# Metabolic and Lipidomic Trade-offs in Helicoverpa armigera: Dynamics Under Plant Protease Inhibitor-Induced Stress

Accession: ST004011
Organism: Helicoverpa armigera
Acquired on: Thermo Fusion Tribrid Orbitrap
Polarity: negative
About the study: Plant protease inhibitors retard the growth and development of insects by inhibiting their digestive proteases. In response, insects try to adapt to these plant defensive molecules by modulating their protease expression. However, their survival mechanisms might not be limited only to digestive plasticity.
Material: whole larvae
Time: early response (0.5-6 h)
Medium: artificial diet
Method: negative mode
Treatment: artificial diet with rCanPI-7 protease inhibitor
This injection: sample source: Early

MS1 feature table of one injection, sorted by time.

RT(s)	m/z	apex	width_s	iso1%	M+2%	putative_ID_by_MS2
604	695.4664	1.1e5	22	42	11	PA 36:4, C39H69O8P [M-H]-
606	551.4687	1.0e6	23	34	7	C34H63O5-
606	883.5346	4.5e5	18	51	15	PI 38:5, C47H81O13P [M-H]-
606	901.5063	9.7e4	27	50	-	C44H79NaO15P-
608	745.5031	1.5e6	18	44	12
608	686.4773	3.5e5	16	42	10
608	663.5326	2.6e5	23	42	9	C39H71N2O6-
608	813.4913	1.7e5	14	44	15	C41H75NaO12P-
608	731.5356	1.4e5	16	42	10	SM 33:2;O2, C38H75N2O6P [M+HCOO]-
610	577.4845	4.1e6	18	39	8	C36H65O5-
610	859.5348	2.4e6	16	47	14	PI 36:3, C45H81O13P [M-H]-
610	761.5456	5.9e5	14	45	11	C39H77N2O7P [M+HCOO]-
610	689.5483	3.5e5	14	50	12
610	645.4720	2.9e5	16	40	8	C37H66NaO7-
610	821.5433	2.8e5	13	49	14
610	713.4598	9.5e4	16	40	11
611	771.5190	2.9e5	14	43	12
611	927.5222	2.3e5	14	48	15	C46H81NaO15P-
611	812.5457	2.1e5	16	48	12
611	369.3375	1.7e5	20	24	-	C23H45O3-
613	784.5139	5.6e5	14	45	-	PS 36:3, C42H76NO10P [M-H]-
613	758.5429	3.2e5	14	45	13	C41H76NO11-
613	786.5304	1.9e5	16	38	-	PC 33:3, C41H76NO8P [M+HCOO]-
613	758.4989	1.0e5	22	53	-	C40H73NO10P-
613	748.5134	9.8e4	18	35	-
617	774.5298	1.4e6	11	45	12	PC 32:2, C40H76NO8P [M+HCOO]-
617	565.3904	2.5e5	9	42	7
617	842.5172	2.1e5	9	44	-	C42H78NNaO12P-
619	738.5050	2.8e6	9	-	-
619	645.4982	3.2e5	9	33	7
619	847.5349	2.3e5	9	50	-	PI 35:2, C44H81O13P [M-H]-
620	657.4991	8.8e5	12	40	8
620	780.4808	4.7e5	11	41	10	C40H72NNaO10P-
620	874.4841	3.3e5	7	44	-
620	762.5088	2.6e5	11	46	8	PE 38:6, C43H74NO8P [M-H]-
620	868.5334	1.5e5	9	42	10
620	848.4684	1.1e5	11	44	-
620	942.4717	1.1e5	7	52	-
620	613.4611	1.1e5	20	50	29
622	806.4972	1.5e6	14	46	12
624	712.4947	8.0e6	16	42	10	PE 34:3, C39H72NO8P [M-H]-
624	738.4845	4.7e5	12	28	10
624	738.4757	2.5e5	18	51	19
624	675.5104	1.6e5	18	38	-
624	850.5618	1.4e5	18	48	11	C46H80NO8P [M+HCOO]-
624	738.4667	1.2e5	14	-	-
624	739.4720	9.9e4	16	49	-
626	738.5121	2.8e7	16	44	11
629	826.5673	5.4e7	21	47	13
629	800.5479	2.7e6	23	50	12	PC 34:3, C42H78NO8P [M+HCOO]-
629	575.4699	4.3e5	18	41	-
629	835.5328	2.4e5	25	42	12	PI 34:1, C43H81O13P [M-H]-
629	549.4539	2.1e5	23	36	5	C34H61O5-
629	611.4007	1.7e5	16	35	8
629	739.4939	1.0e5	16	-	-
629	206.6415	1.0e5	21	-	-
631	826.5241	4.1e5	18	63	24
631	816.5369	3.1e5	30	49	27
631	733.5548	2.8e5	16	46	11
631	763.5629	2.2e5	18	43	10
631	689.5501	2.2e5	16	-	-
631	827.5168	1.9e5	18	52	-
633	826.5473	1.3e6	19	25	10
633	700.4950	2.4e5	18	38	10	PE 33:2, C38H72NO8P [M-H]-
634	745.5510	1.8e6	20	43	10	SM 34:2;O2, C39H77N2O6P [M+HCOO]-
638	775.5636	1.1e5	21	49	-
640	861.5516	3.3e6	20	50	14	PI 36:2, C45H83O13P [M-H]-
640	894.5499	2.0e6	28	51	15
640	383.3540	3.7e5	18	27	3	C24H47O3-
640	553.4855	1.7e5	23	-	-	C34H65O5-
642	747.5197	3.4e5	18	43	12	PG 34:1, C40H77O10P [M-H]-
645	788.5471	6.8e5	16	47	12	PC 33:2, C41H78NO8P [M+HCOO]-
645	823.5669	2.5e5	14	31	5
647	659.5155	4.0e6	13	41	9
647	554.4802	9.6e5	13	35	7
647	726.5097	4.3e5	13	22	18
647	688.4943	2.7e5	14	37	9
647	727.5028	1.5e5	13	53	11
649	596.4911	8.1e5	11	39	7
649	962.5375	2.6e5	18	53	17
649	929.5396	1.7e5	16	50	17	C46H83NaO15P-
649	744.5651	1.3e5	11	-	-
649	852.5778	1.1e5	16	50	17
649	566.4801	1.1e5	13	35	8	C34H64NO5-
649	671.5152	1.1e5	14	38	-
651	814.5635	5.5e5	16	-	-	PC 35:3, C43H80NO8P [M+HCOO]-
651	773.5358	2.4e5	14	-	-	PG 36:2, C42H79O10P [M-H]-
652	579.5011	5.8e5	30	35	-	C36H67O5-
652	722.5139	3.8e5	14	44	-
652	701.5266	2.4e5	16	38	10
654	714.5122	4.0e7	14	42	10
654	782.4971	2.3e6	11	46	9
654	740.5207	2.3e6	7	-	-
654	786.5311	7.9e5	18	39	-	PS 36:2, C42H78NO10P [M-H]-
654	850.4847	2.5e5	9	48	12
656	785.5737	1.4e5	11	-	-
658	585.3304	4.8e5	12	38	12
658	631.3360	2.0e5	12	44	10
659	740.5290	4.0e7	12	45	11	C41H76NO8P [M-H]-
659	747.5651	5.6e6	14	45	12
659	808.5122	1.9e6	11	46	13	C42H76NNaO10P-
659	786.5756	4.3e5	14	44	12
659	714.4739	2.5e5	14	39	9
659	815.5613	2.5e5	21	51	14
659	741.4875	1.5e5	11	34	-
659	876.5009	1.4e5	11	45	14
659	556.4966	1.3e5	11	33	7	C33H66NO5-
661	776.5471	8.2e5	12	45	11
661	777.5788	1.5e5	14	43	11
661	661.5329	1.4e5	11	42	-
663	764.5261	2.2e5	14	47	-	PE 38:5, C43H76NO8P [M-H]-
665	870.5498	1.2e6	25	48	12
665	789.5796	9.3e5	14	50	12
665	802.5323	3.5e5	12	-	-
665	802.5226	2.6e5	14	42	-
665	792.5362	2.0e5	21	44	-
665	759.5679	2.0e5	16	51	15	SM 35:2;O2, C40H79N2O6P [M+HCOO]-
666	802.5663	3.0e7	18	47	13
666	557.4593	1.8e5	14	36	8	C36H61O4-
666	702.5108	1.0e5	14	43	5
670	863.5675	5.0e5	21	46	13	PI 36:1, C45H85O13P [M-H]-
670	766.5417	2.4e5	20	48	16
670	829.5315	1.5e5	18	25	-
672	828.5815	3.6e7	21	48	13
672	580.4966	1.2e6	14	37	7
672	685.5315	5.4e5	16	41	9
672	598.5074	2.9e5	14	40	-	C35H68NO6-
672	568.4965	2.6e5	16	41	6	C34H66NO5-
672	673.5315	2.4e5	20	43	9
672	825.5834	1.3e5	16	-	-
672	610.5074	1.2e5	16	38	9	C36H68NO6-
675	703.5421	1.8e5	18	47	9
677	728.5264	1.5e6	14	42	11	PE 35:2, C40H76NO8P [M-H]-
679	896.5659	1.8e6	23	52	15
681	818.5524	2.3e5	23	56	27
681	698.5158	2.1e5	14	43	-	C39H74NO7P [M-H]-
681	788.5930	1.3e5	14	32	7
682	854.5933	5.6e5	16	51	15	PC 38:4, C46H84NO8P [M+HCOO]-
682	964.5540	1.9e5	20	54	17
682	938.5376	1.1e5	27	50	17
684	790.5637	3.1e5	13	41	10
684	748.5300	2.9e5	11	51	-
686	600.5231	1.1e5	13	39	9	C35H70NO6-
688	716.5268	8.9e6	14	42	10	PE 34:1, C39H76NO8P [M-H]-
688	791.5946	1.0e6	14	48	-
688	784.5137	6.8e5	13	41	-
688	754.5404	1.7e5	20	-	-	PE 37:3, C42H78NO8P [M-H]-
688	788.5473	1.1e5	25	49	-
690	761.5835	5.9e5	18	46	11
690	783.5594	2.6e5	13	52	16
690	792.5181	2.5e5	14	44	-
690	572.4835	2.4e5	11	34	25
690	1183.7230	2.1e5	30	79	-
690	827.5691	1.7e5	21	-	-
690	612.5228	1.5e5	14	41	8	C36H70NO6-
691	582.5125	4.7e6	13	39	8	C35H68NO5-
691	724.5312	3.8e6	16	45	-	C41H75NO7P-
691	687.5472	2.8e6	16	43	10
691	624.5229	1.1e6	16	42	8	C37H70NO6-
691	750.5440	6.7e5	14	48	-	C43H77NO7P-
691	772.5981	2.6e5	14	-	-	C43H82NO10-
691	594.5121	1.8e5	14	38	9
691	755.5308	1.2e5	11	45	14
693	773.5838	4.8e6	18	48	-
693	841.5701	3.1e5	20	49	-	C43H83N2NaO10P-
693	776.5918	1.0e5	14	16	-
695	742.5442	4.1e7	14	44	11
695	803.5915	2.8e5	16	52	14
695	743.5022	1.3e5	14	24	-
697	742.5274	8.9e5	13	-	-
700	810.5283	2.4e6	16	47	12
700	816.5778	1.9e6	18	48	13	PC 35:2, C43H82NO8P [M+HCOO]-
700	768.5571	1.3e6	16	48	13	PE 38:3, C43H80NO8P [M-H]-
700	814.6068	4.0e5	14	49	14
700	559.4748	2.2e5	14	35	6	C36H63O4-
700	794.5342	2.1e5	14	46	-	C42H78NNaO9P-
700	712.5311	1.4e5	13	41	-	C40H76NO7P [M-H]-
702	878.5163	2.7e5	16	47	14
702	884.5655	1.3e5	16	49	14
704	584.5279	4.2e5	13	42	9
704	793.6112	1.4e5	11	51	13
704	842.5931	1.4e5	16	51	-	PC 37:3, C45H84NO8P [M+HCOO]-
706	730.5424	4.6e5	11	42	10	PE 35:1, C40H78NO8P [M-H]-
706	581.5278	3.1e5	14	33	7
706	689.5631	9.7e4	13	49	-
708	872.5652	1.1e6	13	51	14
708	778.5605	3.7e5	14	44	12
708	741.5340	1.6e5	11	-	-
708	940.5534	1.6e5	11	48	17
709	804.5796	1.5e7	14	47	13
709	1185.7378	6.8e5	14	65	26
709	700.5310	2.2e5	13	35	-
709	701.5623	1.5e5	14	44	11
709	738.5478	1.5e5	13	44	-
709	794.5510	1.3e5	9	42	-
711	626.5384	1.0e6	14	41	9	C37H72NO6-
711	817.6099	9.2e5	16	49	13
711	638.5383	2.9e5	14	42	10	C38H72NO6-
711	911.5741	1.1e5	14	44	13
713	775.6007	1.4e7	14	46	12	C42H84N2O8P-
713	608.5280	2.6e6	13	41	9	C37H70NO5-
713	843.5847	9.8e5	14	47	12	C43H85N2NaO10P-
713	596.5278	5.3e5	14	40	7	C36H70NO5-
713	765.5717	1.2e5	14	52	28
715	756.5570	5.0e5	13	48	11	PE 37:2, C42H80NO8P [M-H]-
715	816.6241	1.0e5	14	-	-
717	726.5488	1.5e7	14	45	-	C41H78NO7P [M-H]-
717	794.5341	8.1e5	16	45	-	C42H78NNaO9P-
717	805.6055	2.3e5	11	56	-
717	787.5989	2.2e5	20	48	-	SM 37:2;O2, C42H83N2O6P [M+HCOO]-
717	702.5469	1.0e5	14	42	-
718	830.5964	2.1e7	23	49	14	PC 36:2, C44H84NO8P [M+HCOO]-
718	856.6087	7.7e5	23	52	16	PC 38:3, C46H86NO8P [M+HCOO]-
718	820.5674	2.0e5	29	-	-
718	726.5116	9.9e4	11	43	-
720	830.5771	5.7e5	14	-	-
720	830.5633	3.1e5	11	32	-
720	830.5529	1.9e5	20	53	13
720	726.5202	1.1e5	11	40	14
724	728.5587	4.8e6	16	39	9
724	821.5711	9.4e4	34	-	-
725	744.5567	5.7e6	14	44	11
725	628.5540	4.4e5	13	37	9	C37H74NO6-
725	598.5441	9.6e4	16	42	-
727	898.5809	1.6e6	34	52	16	C46H86NNaO12P-
727	652.5540	9.2e5	16	44	9	C39H74NO6-
727	812.5450	4.0e5	20	43	11
727	423.4217	1.4e5	14	28	4
729	752.5612	1.5e6	18	46	-
729	640.5538	3.5e5	16	46	9	C38H74NO6-
731	610.5440	8.5e6	14	40	-	C37H72NO5-
731	715.5782	2.2e5	18	43	10
731	622.5428	1.6e5	16	46	9	C38H72NO5-
731	829.5866	1.5e5	29	-	-
731	613.5499	1.1e5	11	12	-
731	796.5871	1.0e5	18	42	13	C45H84NO8P [M-H]-
733	770.5727	1.4e6	14	47	11	PE 38:2, C43H82NO8P [M-H]-
733	600.5146	2.8e5	18	43	29
733	778.6177	2.4e5	14	27	5
734	966.5683	2.5e5	34	52	-
734	842.6362	1.5e5	14	52	-	C47H88NO11-
734	838.5571	1.1e5	18	54	18
736	740.5619	7.2e5	14	49	-
738	819.6252	9.9e5	18	48	-
738	818.5939	7.0e5	16	45	12
738	886.5800	9.5e4	18	43	13
740	887.6120	1.3e5	16	50	-
742	612.5527	1.2e6	22	33	7
742	742.5770	2.9e5	13	46	8
742	758.5713	2.3e5	13	48	12	PE 37:1, C42H82NO8P [M-H]-
742	642.5690	1.9e5	13	42	10	C38H76NO6-
743	789.6139	9.9e5	16	47	12	SM 37:1;O2, C42H85N2O6P [M+HCOO]-
743	609.5592	4.0e5	13	28	6
743	698.5953	1.5e5	13	48	10	C41H80NO7-
745	666.5687	5.6e5	11	45	10	C40H76NO6-
745	796.5487	4.0e5	11	48	-
745	644.5398	1.3e5	14	43	25
745	864.5356	1.3e5	11	48	-
747	654.5688	1.5e6	13	43	10	C39H76NO6-
747	801.6137	1.0e6	20	49	13	C43H85N2O6P [M+HCOO]-
747	624.5580	1.0e6	13	43	9	C38H74NO5-
747	636.5581	9.9e5	16	46	9	C39H74NO5-
747	831.6193	2.9e5	11	58	-
747	869.6010	1.6e5	20	51	-	C45H87N2NaO10P-
749	730.5753	1.0e6	14	43	-
754	754.5772	7.7e6	14	47	-	C43H81NO7P-
754	822.5637	1.2e6	14	47	-
754	844.6075	4.4e5	27	56	15	PC 37:2, C45H86NO8P [M+HCOO]-
754	890.5505	3.2e5	14	51	-
754	958.5381	1.2e5	12	51	-
754	798.5626	1.1e5	20	-	-	C42H82NNaO9P-
754	732.5829	9.9e4	14	-	-
756	656.5842	6.0e5	14	45	9	C39H78NO6-
756	626.5741	2.3e5	12	41	9	C38H76NO5-
756	821.6363	1.7e5	36	47	12
758	756.5896	4.1e6	16	40	10	C43H83NO7P-
758	824.5793	5.6e5	18	47	-
758	772.5865	4.9e5	16	47	-
758	892.5661	1.6e5	34	56	-
760	680.5839	7.8e5	14	42	8	C41H78NO6-
760	668.5841	4.8e5	14	41	9	C40H78NO6-
760	957.7403	1.5e5	16	66	-
761	650.5734	9.3e4	16	44	-
765	832.6077	5.8e6	20	50	13
765	638.5735	2.1e6	12	43	9
765	900.5947	1.0e6	21	53	15
765	806.5922	3.8e5	18	50	13
765	833.6345	1.9e5	23	68	-
765	798.6028	1.7e5	12	49	-	PE 40:2, C45H86NO8P [M-H]-
765	628.5444	1.5e5	14	41	30
767	845.6384	4.7e5	16	50	-
767	968.5822	3.2e5	21	48	15
768	768.5916	9.5e4	14	54	-
770	816.6130	2.7e5	20	53	15	C44H86NO7P [M+HCOO]-
770	1036.5698	1.2e5	27	-	-
772	803.6290	2.2e6	20	48	13	SM 38:1;O2, C43H87N2O6P [M+HCOO]-
772	871.6157	3.8e5	20	49	-	C45H89N2NaO10P-
772	939.6034	1.5e5	22	53	-
772	815.6289	1.1e5	18	38	-	SM 39:2;O2, C44H87N2O6P [M+HCOO]-
774	640.5893	5.2e5	14	46	11
774	749.5885	2.6e5	11	63	21
774	670.5998	1.9e5	13	43	11	C40H80NO6-
774	884.6387	1.2e5	20	63	-	PC 40:3, C48H90NO8P [M+HCOO]-
776	682.5995	6.7e5	13	45	10
776	726.6258	3.1e5	13	47	12	C43H84NO7-
776	664.5888	2.5e5	13	47	9	C41H78NO5-
776	637.5890	1.3e5	16	40	-
777	652.5888	2.1e5	14	45	9
781	858.6228	1.3e6	20	51	15	PC 38:2, C46H88NO8P [M+HCOO]-
781	959.7554	2.4e5	14	62	-
781	926.6103	2.2e5	22	50	16	C48H90NNaO12P-
781	933.7400	1.1e5	13	58	-
783	758.6071	4.5e5	13	47	11
783	782.6069	2.3e5	13	49	13
786	684.6149	3.0e5	13	44	10	C41H82NO6-
786	654.6046	1.2e5	14	47	10
786	806.6479	1.1e5	20	28	-
788	495.4781	9.4e4	13	-	-
790	666.6042	3.4e5	13	45	12	C41H80NO5-
790	847.6542	2.9e5	16	51	15
794	846.6225	1.4e5	22	49	13
795	817.6440	1.8e5	20	50	-	SM 39:1;O2, C44H89N2O6P [M+HCOO]-
799	668.6200	2.0e5	13	46	12	C41H82NO5-
799	961.7706	1.0e5	15	68	23
799	710.6305	9.6e4	24	48	-	C43H84NO6-
803	829.6438	1.9e5	18	51	-	SM 40:2;O2, C45H89N2O6P [M+HCOO]-
806	293.1758	5.1e5	140	-	-	C17H25O4-
810	588.8972	3.3e5	68	-	-
812	656.8847	1.9e5	66	12	-
812	387.1141	1.1e5	104	-	-
817	646.8559	1.2e5	62	10	28
819	578.8684	1.7e5	66	-	-
819	724.8722	1.1e5	55	14	7
822	831.6595	1.5e5	19	56	-
826	860.6380	3.3e5	23	50	15	PC 38:1, C46H90NO8P [M+HCOO]-
842	886.6535	1.5e5	25	57	20	PC 40:2, C48H92NO8P [M+HCOO]-
851	374.9061	2.0e5	66	-	-
853	520.9097	4.3e5	70	-	-
853	442.8935	2.6e5	64	7	32
853	510.8808	2.2e5	64	-	-
853	306.9188	2.0e5	66	-	-
854	452.9223	6.3e5	69	9	3
854	316.9475	6.0e5	72	6	1
854	384.9349	5.6e5	71	7	3
854	248.9602	3.3e5	74	5	2
854	238.9314	1.0e5	66	-	-
890	947.7745	1.2e5	13	68	19
904	975.8058	1.8e5	11	68	26
970	238.9319	1.5e5	137	-	-
973	500.8534	1.6e5	113	-	-
977	376.9040	1.2e5	135	-	-
980	432.8657	1.3e5	119	-	-
984	502.8503	1.0e5	113	-	-
986	706.8132	1.0e5	109	-	-
993	570.8379	1.1e5	114	-	-
995	444.8916	1.6e5	131	-	-
1002	568.8410	1.7e5	114	10	-
1011	704.8163	1.6e5	111	-	-
1011	648.8541	1.4e5	125	-	-
1011	308.9165	9.5e4	135	-	-
1013	636.8287	1.7e5	112	12	68
1014	442.8946	4.9e5	134	-	-
1023	374.9070	3.4e5	138	-	-
1031	510.8821	5.3e5	126	-	-
1031	306.9195	2.9e5	137	-	-
1038	772.8039	1.2e5	111	-	-
1043	512.8789	1.7e5	126	-	-
1049	578.8699	5.7e5	125	-	-
1049	580.8665	1.7e5	125	-	-
